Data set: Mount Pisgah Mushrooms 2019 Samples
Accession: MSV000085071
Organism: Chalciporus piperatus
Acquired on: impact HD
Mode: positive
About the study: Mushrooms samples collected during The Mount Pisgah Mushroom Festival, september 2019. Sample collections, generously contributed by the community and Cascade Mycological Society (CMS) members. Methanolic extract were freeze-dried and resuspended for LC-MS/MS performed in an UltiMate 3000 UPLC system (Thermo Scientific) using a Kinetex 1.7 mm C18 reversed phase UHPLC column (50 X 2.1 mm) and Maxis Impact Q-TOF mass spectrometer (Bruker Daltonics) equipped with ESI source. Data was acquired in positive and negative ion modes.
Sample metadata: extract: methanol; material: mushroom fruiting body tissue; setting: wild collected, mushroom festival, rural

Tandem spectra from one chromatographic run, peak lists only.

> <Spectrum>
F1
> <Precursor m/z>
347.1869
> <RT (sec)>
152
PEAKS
(170.0756) 45 / (184.0924) 20 / (198.1089) 25 / (200.0886) 20 / (211.0818) 44 / (212.1250) 21 / (240.1230) 100 / (272.1511) 73 / (274.0943) 18 / (315.1594) 44
END

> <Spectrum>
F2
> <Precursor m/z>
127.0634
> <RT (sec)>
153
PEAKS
(81.0287) 34 / (84.9318) 36 / (103.0130) 31 / (115.0268) 100 / (116.0339) 55
END

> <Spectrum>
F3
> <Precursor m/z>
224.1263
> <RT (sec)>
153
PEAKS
(179.0653) 8 / (180.0610) 50 / (181.0676) 18 / (194.0775) 47 / (195.0852) 100 / (196.0912) 25 / (207.0989) 9 / (208.0953) 19 / (209.1021) 47 / (224.1266) 54
END

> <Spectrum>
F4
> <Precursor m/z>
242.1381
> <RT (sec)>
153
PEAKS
(154.0423) 12 / (156.0583) 26 / (157.0654) 12 / (170.0756) 66 / (171.0826) 51 / (184.0929) 40 / (185.0984) 11 / (214.1050) 12 / (227.1134) 15 / (242.1384) 100
END

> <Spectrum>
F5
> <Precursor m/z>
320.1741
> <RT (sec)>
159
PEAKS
(115.0281) 17 / (138.0312) 15 / (144.0574) 31 / (164.0492) 11 / (190.0671) 100 / (191.0713) 14 / (192.0824) 15 / (204.1204) 16 / (262.1293) 19 / (320.1747) 69
END

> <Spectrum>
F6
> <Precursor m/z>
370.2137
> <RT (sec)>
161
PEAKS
(115.0491) 100 / (123.0552) 72 / (137.0722) 34 / (140.0471) 28 / (165.0698) 54 / (172.0768) 39 / (196.0783) 81 / (205.1046) 29 / (240.1087) 33 / (370.2142) 33
END

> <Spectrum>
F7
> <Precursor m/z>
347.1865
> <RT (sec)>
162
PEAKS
(170.0758) 63 / (184.0925) 25 / (198.1090) 36 / (199.1162) 25 / (200.0888) 20 / (212.1255) 25 / (240.1229) 55 / (272.1509) 100 / (315.1595) 24 / (345.1714) 22
END

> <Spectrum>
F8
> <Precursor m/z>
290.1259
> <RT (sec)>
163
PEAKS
(96.0525) 39 / (114.0651) 100 / (121.0393) 4 / (144.0577) 4 / (147.0578) 5 / (170.0758) 4 / (172.0912) 3 / (216.0849) 21 / (217.0877) 3 / (288.1466) 3
END

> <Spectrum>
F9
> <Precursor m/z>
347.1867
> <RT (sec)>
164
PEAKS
(170.0754) 61 / (184.0925) 26 / (198.1088) 34 / (199.1158) 24 / (200.0887) 23 / (212.1253) 24 / (240.1226) 52 / (272.1509) 100 / (273.1539) 17 / (315.1593) 26
END

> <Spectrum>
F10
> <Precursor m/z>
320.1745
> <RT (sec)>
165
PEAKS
(94.0366) 31 / (140.0470) 100 / (141.0501) 7 / (143.0621) 8 / (144.0585) 5 / (161.0745) 24 / (169.0799) 5 / (274.1664) 12 / (302.1632) 6 / (320.1743) 9
END

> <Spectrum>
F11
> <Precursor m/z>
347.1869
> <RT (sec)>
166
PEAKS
(170.0756) 54 / (184.0922) 23 / (198.1089) 29 / (199.1165) 22 / (200.0890) 23 / (212.1256) 24 / (240.1229) 58 / (272.1511) 100 / (273.1540) 14 / (315.1590) 27
END

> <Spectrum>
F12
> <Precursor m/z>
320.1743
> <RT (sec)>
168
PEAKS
(94.0367) 32 / (132.0558) 4 / (140.0470) 100 / (141.0501) 7 / (144.0575) 7 / (161.0744) 11 / (187.0923) 6 / (238.1074) 4 / (318.1599) 4 / (320.1726) 6
END
